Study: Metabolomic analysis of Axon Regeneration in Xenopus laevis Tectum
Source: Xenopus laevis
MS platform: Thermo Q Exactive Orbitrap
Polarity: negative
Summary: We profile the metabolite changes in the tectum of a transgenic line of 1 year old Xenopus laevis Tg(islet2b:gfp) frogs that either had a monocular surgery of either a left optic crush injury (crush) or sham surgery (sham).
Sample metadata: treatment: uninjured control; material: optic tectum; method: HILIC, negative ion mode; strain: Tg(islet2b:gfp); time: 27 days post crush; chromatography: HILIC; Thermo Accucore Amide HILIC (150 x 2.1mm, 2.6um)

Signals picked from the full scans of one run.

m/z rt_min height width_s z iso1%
105.0181 7.37 1.5e4 4 - -
82.9528 7.37 1.2e4 8 - -
104.9527 7.37 1.0e4 4 - -
92.9268 7.37 8.9e3 5 - -
94.9238 7.37 4.6e3 9 - -
84.9499 7.37 3.3e3 13 - -
80.9736 7.43 3.1e4 3 - -
190.9278 7.44 9.9e3 4 - -
134.8639 7.44 5.1e3 12 - -
172.0873 7.48 6.1e4 4 1 10
180.9724 7.48 5.4e4 6 - -
164.8353 7.48 4.4e4 9 - -
248.9605 7.48 2.9e4 6 - -
208.0643 7.48 2.8e4 6 - -
170.9435 7.48 1.8e4 5 - -
172.8672 7.48 1.3e4 6 - -
238.9316 7.48 1.3e4 5 - -
258.9161 7.48 1.2e4 6 - -
174.9554 7.48 9.8e3 4 - -
180.8990 7.48 9.8e3 6 - -
158.8459 7.48 9.6e3 9 - -
210.0614 7.48 9.6e3 13 - -
104.9527 7.48 8.1e3 10 - -
228.9027 7.48 7.0e3 8 - -
136.8621 7.48 6.7e3 9 - -
218.0932 7.48 5.9e3 16 - -
113.9878 7.48 5.6e3 13 - -
127.0002 7.48 5.5e3 5 - -
146.9377 7.48 5.3e3 7 - -
248.8869 7.48 5.2e3 6 - -
306.9194 7.48 5.0e3 5 - -
384.9357 7.48 5.0e3 6 - -
240.9287 7.48 4.9e3 28 - -
166.8324 7.48 4.6e3 8 - -
230.8998 7.48 4.5e3 9 - -
257.9191 7.48 4.4e3 7 - -
126.8800 7.48 4.3e3 8 - -
204.9437 7.48 4.3e3 7 - -
163.8387 7.48 4.0e3 7 - -
326.9037 7.48 3.9e3 17 - -
182.8960 7.48 3.8e3 7 - -
296.8905 7.48 3.8e3 9 - -
235.0835 7.48 3.5e3 5 - -
192.9283 7.48 3.2e3 6 - -
150.9407 7.48 3.2e3 10 - -
119.9459 7.48 3.0e3 8 - -
136.8609 7.48 2.9e3 12 - -
316.8748 7.48 2.8e3 9 - -
169.8732 7.48 2.8e3 12 - -
114.9887 7.48 2.6e3 14 - -
136.9088 7.48 2.5e3 9 - -
308.9164 7.48 2.4e3 15 - -
262.9763 7.48 2.2e3 22 - -
184.8859 7.48 2.2e3 17 - -
260.9164 7.48 2.2e3 6 - -
384.8623 7.48 2.1e3 7 - -
140.9118 7.48 2.0e3 19 - -
231.9316 7.48 1.9e3 9 - -
118.9296 7.48 1.9e3 9 - -
128.8770 7.53 2.3e3 13 - -
208.0643 7.55 1.8e4 13 - -
132.8668 7.55 1.5e4 7 - -
170.9435 7.55 1.1e4 15 - -
316.9481 7.55 8.6e3 13 - -
238.9316 7.55 7.6e3 15 - -
174.9554 7.55 5.5e3 15 - -
208.9342 7.55 3.0e3 27 - -
162.9117 7.55 2.9e3 19 - -
332.9222 7.57 2.6e3 13 - -
164.9265 7.57 2.4e3 19 - -
102.9556 7.60 1.9e4 6 - -
82.9706 7.60 8.4e3 6 - -
128.9585 7.60 7.0e3 8 - -
91.0008 7.60 2.4e3 3 - -
256.0496 7.60 2.3e3 28 - -
80.9736 7.62 3.6e4 4 - -
105.0182 7.62 9.5e3 4 - -
137.0082 7.62 4.5e3 14 - -
196.9465 7.62 3.1e3 16 - -
248.8871 7.62 2.6e3 13 - -
162.8383 7.69 5.8e4 6 - -
102.9556 7.69 2.9e4 5 - -
92.0058 7.69 1.5e4 5 - -
92.9268 7.69 9.1e3 9 - -
134.8639 7.69 8.5e3 16 - -
104.9527 7.69 8.0e3 4 - -
93.0067 7.69 6.4e3 8 - -
218.0932 7.69 5.0e3 15 - -
180.9724 7.84 5.4e4 5 - -
134.8638 7.84 1.2e4 7 - -
316.9481 7.84 1.1e4 5 - -
190.9278 7.84 1.1e4 4 - -
128.9585 7.84 9.8e3 4 - -
238.9316 7.84 8.3e3 4 - -
384.9358 7.84 5.6e3 4 - -
264.9346 7.84 4.9e3 14 - -
332.9223 7.84 2.8e3 14 - -
132.8669 7.88 2.1e4 5 - -
134.8643 7.88 1.2e4 6 - -
172.8672 7.88 9.9e3 13 - -
174.9554 7.88 9.8e3 12 - -
104.9527 7.88 8.2e3 6 - -
136.8621 7.88 6.4e3 13 - -
189.9310 7.88 6.4e3 9 - -
258.9161 7.88 5.6e3 7 - -
137.0082 7.88 5.2e3 16 - -
127.0003 7.88 5.0e3 13 - -
113.9879 7.88 4.9e3 10 - -
248.8871 7.88 4.0e3 13 - -
306.9194 7.88 3.9e3 13 - -
240.9287 7.88 3.7e3 14 - -
230.8998 7.88 3.2e3 14 - -
209.0677 7.88 2.7e3 16 - -
316.8748 7.88 2.6e3 9 - -
128.8771 7.88 2.4e3 14 - -
192.9284 7.88 2.3e3 16 - -
102.9556 7.93 2.9e4 5 - -
82.9529 7.93 1.5e4 8 - -
105.0182 7.93 1.5e4 8 - -
96.9589 7.93 1.2e4 9 - -
92.9268 7.93 9.6e3 17 - -
94.9239 7.93 6.8e3 15 - -
218.0933 7.93 6.3e3 15 - -
208.9343 7.93 4.6e3 14 - -
84.9499 7.93 4.3e3 19 - -
158.9903 7.93 3.4e3 15 - -
222.9060 7.93 2.6e3 9 - -
107.9927 7.93 2.2e3 10 - -
172.0873 7.97 5.8e4 7 1 11
164.8354 7.97 5.8e4 12 - -
180.9724 7.97 5.2e4 4 - -
208.0644 7.97 3.0e4 9 - -
132.8668 7.97 2.7e4 5 - -
248.9606 7.97 2.6e4 6 1 4
170.8701 7.97 1.7e4 12 - -
170.9435 7.97 1.7e4 6 - -
134.8638 7.97 1.6e4 5 - -
158.8459 7.97 1.2e4 13 - -
316.9481 7.97 1.0e4 6 - -
128.9586 7.97 1.0e4 7 - -
164.9468 7.97 8.7e3 10 - -
210.0614 7.97 8.7e3 12 - -
154.9178 7.97 7.5e3 7 - -
166.8324 7.97 7.1e3 14 - -
180.8990 7.97 7.0e3 16 - -
228.9028 7.97 6.7e3 13 - -
172.9406 7.97 6.2e3 13 - -
235.0836 7.97 5.9e3 13 - -
242.9435 7.97 3.9e3 14 - -
232.9348 7.97 3.6e3 10 - -
255.8222 7.97 3.6e3 4 - -
169.8732 7.97 3.5e3 14 - -
194.9882 7.97 3.2e3 6 - -
179.9022 7.97 3.0e3 12 - -
257.8194 7.97 3.0e3 12 - -
330.9639 7.97 2.6e3 16 - -
150.8858 7.97 2.5e3 12 - -
172.8296 7.97 2.3e3 14 - -
187.8605 7.97 2.2e3 12 - -
158.9778 7.97 2.1e3 12 - -
159.8444 7.97 2.1e3 12 - -
254.9171 7.97 2.1e3 9 - -
156.9150 7.97 1.9e3 9 - -
163.8387 8.00 4.4e3 14 - -
126.8800 8.00 3.2e3 14 - -
235.9261 8.00 2.4e3 14 - -
296.8905 8.00 2.2e3 14 - -
205.8393 8.00 2.1e3 15 - -
80.9736 8.04 6.2e4 4 - -
82.9529 8.04 1.4e4 9 - -
80.9736 8.12 4.5e4 4 - -
180.9724 8.12 2.8e4 3 - -
96.9589 8.12 9.1e3 6 - -
128.9585 8.12 5.6e3 4 - -
87.7163 8.12 2.0e3 6 - -
132.8668 8.16 1.8e4 6 - -
170.8701 8.16 1.2e4 14 - -
134.8639 8.16 1.1e4 7 - -
208.9343 8.16 9.4e3 5 - -
161.8416 8.16 4.8e3 7 - -
154.9179 8.16 4.5e3 8 - -
166.8324 8.16 3.7e3 8 - -
160.9147 8.16 3.4e3 8 - -
242.9435 8.16 2.7e3 8 - -
240.9287 8.16 2.5e3 8 - -
169.8733 8.16 2.4e3 8 - -
159.8444 8.16 2.3e3 7 - -
222.9059 8.16 2.1e3 6 - -
296.8905 8.16 2.0e3 7 - -
146.9377 8.16 1.9e3 7 - -
160.8428 8.19 7.6e3 14 - -
210.9313 8.19 3.7e3 8 - -
164.9265 8.19 2.5e3 8 - -
170.8325 8.19 2.3e3 8 - -
164.8354 8.23 3.5e4 8 - -
316.9481 8.23 7.5e3 10 - -
306.9195 8.23 3.0e3 12 - -
384.9357 8.23 3.0e3 8 - -
162.9117 8.23 2.4e3 8 - -
172.0873 8.25 4.1e4 4 - -
180.9724 8.25 3.1e4 8 - -
248.9606 8.25 1.6e4 10 - -
174.9554 8.25 8.0e3 12 - -
82.9707 8.33 1.9e4 6 - -
105.0182 8.33 1.6e4 4 - -
92.0058 8.33 1.5e4 5 - -
96.9589 8.33 6.1e3 5 - -
218.0933 8.33 5.4e3 5 - -
384.9358 8.33 3.6e3 7 - -
196.9466 8.33 2.8e3 10 - -
164.8354 8.35 5.4e4 3 - -
172.0873 8.35 4.4e4 3 - -
208.0644 8.35 2.2e4 3 - -
248.9606 8.35 1.8e4 3 - -
190.9280 8.35 1.6e4 3 - -
134.8640 8.35 1.4e4 3 - -
174.9555 8.35 1.1e4 4 - -
172.8672 8.35 1.1e4 3 - -
170.9436 8.35 1.0e4 4 - -
180.8991 8.35 7.9e3 5 - -
316.9482 8.35 7.3e3 4 - -
210.0614 8.35 7.1e3 4 - -
128.9586 8.35 6.9e3 3 - -
242.9435 8.35 4.0e3 3 - -
129.9748 8.35 3.0e3 14 - -
158.9903 8.35 2.7e3 8 - -
82.9707 8.44 7.6e3 6 - -
172.0873 8.47 5.1e4 4 1 10
180.9724 8.47 3.4e4 4 - -
208.0643 8.47 2.4e4 4 - -
132.8669 8.47 1.8e4 6 - -
248.9605 8.47 1.6e4 5 - -
170.9435 8.47 1.3e4 5 - -
208.9342 8.47 1.1e4 4 - -
238.9316 8.47 9.2e3 5 - -
128.9585 8.47 7.1e3 5 - -
316.9481 8.47 5.1e3 6 - -
235.0836 8.47 4.6e3 8 - -
127.0002 8.47 4.3e3 5 - -
82.9706 8.61 6.6e3 6 - -
172.0873 8.66 5.1e4 4 1 10
180.9724 8.66 3.7e4 4 - -
248.9605 8.66 1.8e4 4 - -
190.9279 8.66 1.6e4 8 - -
170.8701 8.66 1.4e4 14 - -
172.8672 8.66 1.1e4 9 - -
158.8459 8.66 1.1e4 9 - -
174.9554 8.66 9.0e3 5 - -
316.9482 8.66 7.8e3 4 - -
127.0002 8.66 7.2e3 7 - -
180.8990 8.66 6.9e3 10 - -
238.9316 8.66 6.6e3 10 - -
189.9310 8.66 5.8e3 7 - -
258.9161 8.66 5.5e3 9 - -
161.8416 8.66 5.0e3 9 - -
204.9437 8.66 5.0e3 9 - -
113.9878 8.66 4.2e3 9 - -
248.8871 8.66 4.0e3 9 - -
384.9360 8.66 3.4e3 8 - -
137.0082 8.66 3.3e3 9 - -
196.9465 8.66 3.3e3 9 - -
126.8800 8.66 3.0e3 9 - -
194.9883 8.66 2.5e3 9 - -
264.9347 8.66 2.5e3 7 - -
209.0677 8.66 2.5e3 12 - -
326.9037 8.66 2.4e3 9 - -
182.8961 8.66 2.3e3 9 - -
332.9222 8.66 2.3e3 8 - -
179.9021 8.66 2.3e3 9 - -
421.2272 8.66 2.0e3 9 - -
212.9788 8.66 2.0e3 12 - -
91.0023 8.70 2.5e4 3 - -
80.9736 8.72 4.5e4 6 - -
82.9707 8.72 1.6e4 4 - -
105.0182 8.72 1.4e4 6 - -
170.9435 8.72 8.9e3 6 - -
92.9268 8.72 5.2e3 6 - -
218.0932 8.72 5.2e3 9 - -
166.8324 8.72 4.4e3 9 - -
84.9499 8.72 3.5e3 8 - -
235.0836 8.72 3.1e3 9 - -
172.9406 8.72 2.9e3 9 - -
160.9146 8.72 2.8e3 9 - -
242.9435 8.72 2.6e3 13 - -
91.0019 8.73 1.7e4 5 - -
164.8354 8.75 5.0e4 10 - -
208.0643 8.75 1.4e4 5 - -
92.0058 8.75 1.0e4 5 - -
104.9527 8.75 6.7e3 13 - -
134.8639 8.75 6.1e3 5 - -
210.0614 8.75 6.0e3 10 - -
158.9777 8.75 5.2e3 7 - -
91.0024 8.80 3.5e4 6 - -
164.8354 8.93 2.8e4 4 - -
105.0181 8.93 2.6e4 4 - -
82.9707 8.93 2.3e4 5 - -
208.0643 8.93 1.5e4 5 - -
92.0058 8.93 1.4e4 3 - -
82.9529 8.93 1.2e4 3 - -
248.9605 8.93 8.6e3 6 - -
158.9777 8.93 8.2e3 7 - -
170.8701 8.93 8.2e3 4 - -
210.0614 8.93 5.0e3 4 - -
128.9585 8.93 4.9e3 6 - -
127.0002 8.93 3.1e3 9 - -
194.9881 8.93 1.9e3 7 - -
172.0873 8.94 2.3e4 6 - -
164.8354 9.12 5.2e4 3 - -
180.9724 9.12 2.3e4 3 - -
158.9777 9.12 2.2e4 3 - -
208.0644 9.12 1.7e4 4 - -
190.9280 9.12 1.4e4 3 - -
248.9606 9.12 1.1e4 5 - -
170.9436 9.12 7.5e3 4 - -
174.9554 9.12 6.9e3 3 - -
210.0615 9.12 6.6e3 5 - -
421.2272 9.12 6.4e3 5 - -
226.9658 9.12 5.2e3 4 - -
316.9482 9.12 4.5e3 4 - -
218.0933 9.12 2.6e3 7 - -
264.9348 9.12 2.3e3 10 - -
384.9358 9.12 2.2e3 7 - -
128.9585 9.14 5.9e3 4 - -
127.0002 9.14 5.1e3 5 - -
172.0873 9.22 4.2e4 4 - -
158.9777 9.22 2.5e4 4 - -
102.9556 9.22 5.5e3 5 - -
80.9736 9.29 6.1e4 6 - -
105.0182 9.29 3.5e4 3 - -
172.0873 9.29 3.4e4 3 1 13
208.0644 9.29 2.3e4 9 - -
102.9557 9.29 2.2e4 5 - -
82.9707 9.29 2.2e4 8 - -
82.9529 9.29 1.4e4 6 - -
132.8668 9.29 1.4e4 12 - -
172.8672 9.29 1.3e4 8 - -
180.8991 9.29 9.0e3 10 - -
172.9935 9.29 7.9e3 12 - -
210.0614 9.29 6.4e3 14 - -
104.9527 9.29 6.3e3 8 - -
119.0339 9.29 6.2e3 13 - -
93.0067 9.29 6.0e3 10 - -
92.9268 9.29 5.4e3 8 - -
184.8859 9.29 4.9e3 10 - -
218.0933 9.29 4.7e3 12 - -
238.9316 9.29 4.4e3 9 - -
235.0836 9.29 4.2e3 17 - -
137.0082 9.29 3.8e3 16 - -
94.9239 9.29 3.4e3 6 - -
107.9927 9.29 3.2e3 10 - -
194.9883 9.29 3.1e3 12 - -
182.8961 9.29 3.0e3 10 - -
158.9903 9.29 2.4e3 10 - -
262.9764 9.29 2.3e3 18 - -
203.9468 9.29 2.0e3 8 - -
174.9554 9.35 8.8e3 10 - -
170.8325 9.35 3.7e3 16 - -
172.9406 9.35 3.0e3 10 - -
294.9536 9.35 2.8e3 15 - -
257.9192 9.35 2.4e3 14 - -
158.9778 9.36 2.2e4 9 - -
195.8103 9.40 7.2e3 10 - -
162.8382 9.50 1.4e4 7 - -
172.0873 9.59 3.4e4 5 - -
180.9724 9.59 2.5e4 4 - -
208.0643 9.59 2.0e4 4 - -
248.9605 9.59 1.1e4 4 - -
316.9481 9.59 3.5e3 7 - -
172.0873 9.75 2.8e4 5 - -
180.9724 9.75 2.1e4 4 - -
248.9605 9.75 8.5e3 4 - -
128.9585 9.75 5.2e3 4 - -
105.0181 9.75 5.1e3 5 - -
316.9479 9.75 2.9e3 6 - -
172.0873 9.85 5.9e4 7 - -
208.0644 9.85 2.8e4 9 - -
174.9555 9.85 2.7e4 6 - -
91.0024 9.85 2.2e4 6 - -
134.8640 9.85 1.3e4 7 - -
128.9585 9.85 9.3e3 6 - -
210.0614 9.85 8.2e3 10 - -
421.2271 9.85 8.0e3 13 - -
235.0837 9.85 5.5e3 7 - -
113.9879 9.85 5.1e3 13 - -
196.9466 9.85 3.3e3 9 - -
248.9606 9.87 1.2e4 6 - -
80.9736 9.89 4.1e4 4 - -
102.9557 9.89 1.2e4 8 - -
119.0339 9.89 1.1e4 5 - -
82.9529 9.89 6.2e3 8 - -
104.9527 9.89 5.7e3 10 - -
316.9482 9.89 5.1e3 14 - -
262.9764 9.89 3.9e3 4 - -
93.0067 9.89 3.6e3 12 - -
264.9347 9.89 2.0e3 9 - -
105.0182 9.90 2.7e4 5 - -
82.9707 9.92 1.5e4 6 - -
107.9927 9.92 2.3e3 8 - -
172.0873 9.97 4.4e4 3 - -
174.9555 9.97 3.4e4 3 - -
